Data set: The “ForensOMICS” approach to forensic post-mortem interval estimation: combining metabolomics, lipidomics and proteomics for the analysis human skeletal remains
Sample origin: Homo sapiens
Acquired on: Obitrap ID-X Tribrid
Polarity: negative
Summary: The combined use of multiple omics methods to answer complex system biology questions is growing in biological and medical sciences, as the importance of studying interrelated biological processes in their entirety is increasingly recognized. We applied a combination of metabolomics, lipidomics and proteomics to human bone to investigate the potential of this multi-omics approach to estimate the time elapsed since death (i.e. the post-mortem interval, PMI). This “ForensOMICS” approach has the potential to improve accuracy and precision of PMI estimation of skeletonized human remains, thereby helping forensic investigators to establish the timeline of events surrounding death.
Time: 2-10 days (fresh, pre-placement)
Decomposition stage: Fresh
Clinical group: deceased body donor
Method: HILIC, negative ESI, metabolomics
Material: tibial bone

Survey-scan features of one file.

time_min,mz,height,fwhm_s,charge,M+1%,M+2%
1.79,576.328,7.6e4,8,-,-,-
1.79,655.443,7.6e4,7,-,-,-
1.79,518.324,7.1e4,4,-,-,-
1.79,544.310,6.4e4,10,-,-,-
1.79,718.441,6.3e4,8,-,-,-
1.79,535.364,6.0e4,10,-,-,-
1.79,554.326,5.4e4,2,-,-,-
1.79,401.239,4.4e4,5,-,-,-
1.80,553.283,1.7e5,7,-,-,-
1.80,546.320,1.7e5,7,-,-,-
1.80,581.314,1.2e5,5,-,-,-
1.80,711.507,1.1e5,9,-,-,-
1.80,607.408,1.1e5,5,-,-,-
1.80,656.883,9.0e4,8,-,-,-
1.80,564.284,8.3e4,5,-,-,-
1.80,741.058,7.5e4,7,-,-,-
1.80,635.286,7.2e4,7,-,-,-
1.80,703.273,6.4e4,4,-,-,-
1.80,642.379,6.1e4,4,-,-,-
1.80,755.073,5.9e4,6,-,-,-
1.80,644.397,5.6e4,4,-,-,-
1.80,463.268,5.5e4,6,-,-,-
1.80,621.271,5.2e4,4,-,-,-
1.80,445.147,5.1e4,4,-,-,-
1.81,599.304,2.4e5,5,1,43,-
1.81,567.298,2.3e5,7,-,-,-
1.81,611.436,1.7e5,8,1,35,-
1.81,605.083,1.6e5,7,-,-,-
1.81,651.103,1.6e5,6,-,-,-
1.81,687.086,9.4e4,6,-,-,-
1.81,667.291,8.8e4,6,-,-,-
1.81,676.430,8.0e4,7,-,-,-
1.81,481.145,7.7e4,5,-,-,-
1.81,576.366,7.3e4,7,-,-,-
1.81,590.346,6.0e4,7,-,-,-
1.81,593.392,5.9e4,7,-,-,-
1.81,637.088,5.1e4,5,-,-,-
1.81,737.475,4.2e4,4,-,-,-
1.82,613.320,2.5e5,5,-,-,-
1.82,551.111,2.2e5,6,-,-,-
1.82,377.160,1.8e5,6,-,-,-
1.82,614.322,1.7e5,5,-,-,-
1.82,501.114,1.6e5,7,-,-,-
1.82,673.070,1.6e5,7,-,-,-
1.82,619.098,1.5e5,6,-,-,-
1.82,539.357,1.4e5,18,-,-,-
1.82,623.342,1.3e5,6,-,-,-
1.82,487.001,1.2e5,7,-,-,-
1.82,719.091,1.2e5,5,-,-,-
1.82,643.441,1.1e5,6,1,37,-
1.82,566.328,1.1e5,7,-,-,-
1.82,681.307,1.1e5,5,-,-,-
1.82,725.522,1.1e5,8,-,-,-
1.82,559.022,1.0e5,7,-,-,-
1.82,429.247,9.4e4,9,-,-,-
1.82,500.239,9.4e4,12,-,-,-
1.82,589.361,8.7e4,5,-,-,-
1.82,663.436,8.4e4,7,-,-,-
1.82,397.243,8.4e4,9,-,-,-
1.82,431.111,7.7e4,5,-,-,-
1.82,609.327,7.6e4,4,-,-,-
1.82,656.397,7.6e4,7,-,-,-
1.82,569.101,7.3e4,6,-,-,-
1.82,724.429,7.2e4,6,-,-,-
1.82,735.278,6.6e4,5,-,-,-
1.82,681.422,6.5e4,4,-,-,-
1.82,702.410,6.5e4,5,-,-,-
1.82,467.263,6.4e4,7,-,-,-
1.82,803.266,6.1e4,4,-,-,-
1.82,364.217,6.0e4,10,-,-,-
1.82,500.307,5.9e4,6,-,-,-
1.82,689.044,5.1e4,2,-,-,-
1.82,395.104,5.1e4,6,-,-,-
1.82,459.163,4.7e4,6,-,-,-
1.82,391.155,4.2e4,4,-,-,-
1.83,559.332,1.7e5,5,1,53,-
1.83,465.212,1.3e5,6,-,-,-
1.83,605.396,1.2e5,9,-,-,-
1.83,603.375,1.1e5,11,-,-,-
1.83,363.123,1.1e5,5,-,-,-
1.83,749.294,9.3e4,5,-,-,-
1.83,499.098,7.0e4,5,-,-,-
1.83,553.069,6.7e4,5,-,-,-
1.83,557.200,5.7e4,2,-,-,-
1.83,413.118,5.6e4,6,-,-,-
1.83,443.285,5.3e4,6,-,-,-
1.83,621.057,5.2e4,4,-,-,-
1.83,441.124,4.9e4,5,-,-,-
1.84,583.116,2.6e5,6,1,31,-
1.84,433.126,2.0e5,7,-,-,-
1.84,489.212,1.3e5,5,-,-,-
1.84,395.128,1.1e5,6,-,-,-
1.84,689.322,8.6e4,9,-,-,-
1.84,621.422,8.6e4,11,-,-,-
1.84,531.103,8.1e4,5,-,-,-
1.84,485.082,7.9e4,5,-,-,-
1.84,417.095,6.8e4,5,-,-,-
1.84,651.414,6.8e4,5,-,-,-
1.84,592.362,6.8e4,8,-,-,-
1.84,567.225,6.6e4,6,-,-,-
